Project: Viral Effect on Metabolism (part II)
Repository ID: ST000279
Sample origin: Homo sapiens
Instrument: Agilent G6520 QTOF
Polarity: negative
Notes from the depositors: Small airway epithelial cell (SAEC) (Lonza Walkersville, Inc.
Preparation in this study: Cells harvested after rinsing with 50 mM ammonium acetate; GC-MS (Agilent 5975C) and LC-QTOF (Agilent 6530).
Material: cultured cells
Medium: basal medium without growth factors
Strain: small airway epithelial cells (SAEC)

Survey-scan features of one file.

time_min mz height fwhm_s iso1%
19.46 116.998 1.2e3 27 -
19.46 198.955 1.1e3 71 -
19.48 214.914 1.1e3 11 -
19.48 205.054 9.9e2 83 -
19.49 233.922 1.4e3 24 -
19.51 448.270 1.5e3 67 -
19.51 609.352 1.5e3 223 -
19.51 463.997 1.5e3 10 -
19.51 490.302 1.0e3 15 -
19.53 271.028 1.5e3 18 -
19.53 432.263 1.4e3 14 -
19.53 186.985 1.2e3 8 -
19.53 198.958 1.0e3 10 -
19.54 330.995 1.0e3 36 -
19.56 418.252 1.2e3 64 -
19.56 445.286 1.1e3 12 -
19.58 364.237 1.8e3 342 -
19.58 365.230 1.4e3 8 -
19.58 499.276 1.3e3 50 42
19.58 352.855 1.0e3 23 -
19.59 489.283 1.4e3 18 -
19.61 487.285 1.3e3 20 -
19.61 583.348 1.1e3 11 -
19.66 233.924 1.5e3 98 -
19.66 338.987 1.3e3 10 -
19.68 176.980 1.5e3 38 -
19.68 404.232 1.3e3 20 38
19.68 499.271 1.2e3 10 -
19.69 284.268 3.0e3 57 -
19.69 253.217 2.7e3 4 -
19.69 337.236 2.2e3 17 -
19.69 241.217 1.9e3 35 -
19.69 325.184 1.8e3 6 -
19.69 691.976 1.5e3 10 -
19.69 176.929 1.4e3 18 -
19.69 311.170 1.3e3 7 -
19.69 706.993 1.2e3 123 -
19.69 940.001 1.1e3 6 -
19.71 605.998 1.1e3 36 -
19.71 208.933 1.1e3 9 -
19.71 291.215 1.0e3 137 -
19.73 583.343 1.4e3 71 -
19.74 419.274 1.2e3 22 -
19.76 312.984 1.0e3 23 -
19.79 253.069 1.2e3 12 -
19.81 489.281 1.5e3 6 -
19.84 503.954 2.1e3 11 -
19.84 463.286 1.4e3 14 -
19.86 450.315 2.3e3 151 -
19.86 271.026 1.3e3 19 -
19.86 499.277 1.2e3 20 -
19.88 210.916 2.0e3 117 -
19.89 359.200 1.4e3 70 -
19.89 186.988 1.3e3 8 -
19.89 312.986 1.1e3 40 -
19.89 477.324 1.0e3 14 -
19.91 116.999 1.2e3 11 -
19.91 275.103 1.1e3 11 -
19.91 198.958 1.0e3 18 -
19.96 365.233 1.5e3 22 -
19.98 116.072 1.1e3 54 -
19.99 489.280 1.5e3 42 -
20.01 318.261 2.2e3 301 -
20.01 463.292 1.4e3 11 -
20.01 591.335 1.3e3 188 -
20.03 402.995 1.7e3 12 -
20.04 504.937 3.4e3 11 -
20.06 186.975 1.7e3 7 -
20.06 463.287 1.5e3 12 -
20.08 188.942 1.8e3 6 -
20.08 1041.044 1.4e3 6 -
20.08 232.177 1.0e3 31 -
20.09 337.234 1.7e3 35 -
20.09 463.966 1.6e3 12 -
20.09 310.900 1.5e3 33 -
20.09 281.247 1.5e3 5 -
20.11 253.071 1.2e3 23 -
20.14 587.971 1.7e3 18 -
20.14 208.934 1.7e3 36 -
20.16 338.988 1.4e3 10 -
20.18 528.963 3.2e3 16 -
20.18 134.047 1.2e3 17 -
20.18 196.992 1.2e3 18 -
20.18 346.054 1.0e3 13 -
20.19 565.927 2.3e3 14 21
20.19 516.020 1.5e3 16 -
20.21 529.958 1.9e3 16 -
20.21 263.476 1.7e3 16 27
20.21 448.001 1.2e3 17 -
20.21 158.926 1.2e3 24 -
20.21 419.267 1.2e3 32 -
20.23 253.072 1.2e3 10 -
20.24 549.945 3.3e3 17 -
20.24 609.353 1.6e3 29 -
20.28 247.056 3.3e3 10 -
20.28 286.911 1.6e3 49 -
20.28 365.241 1.4e3 6 -
20.28 176.982 1.2e3 11 -
20.28 780.028 1.1e3 77 -
20.29 325.023 1.2e3 11 -
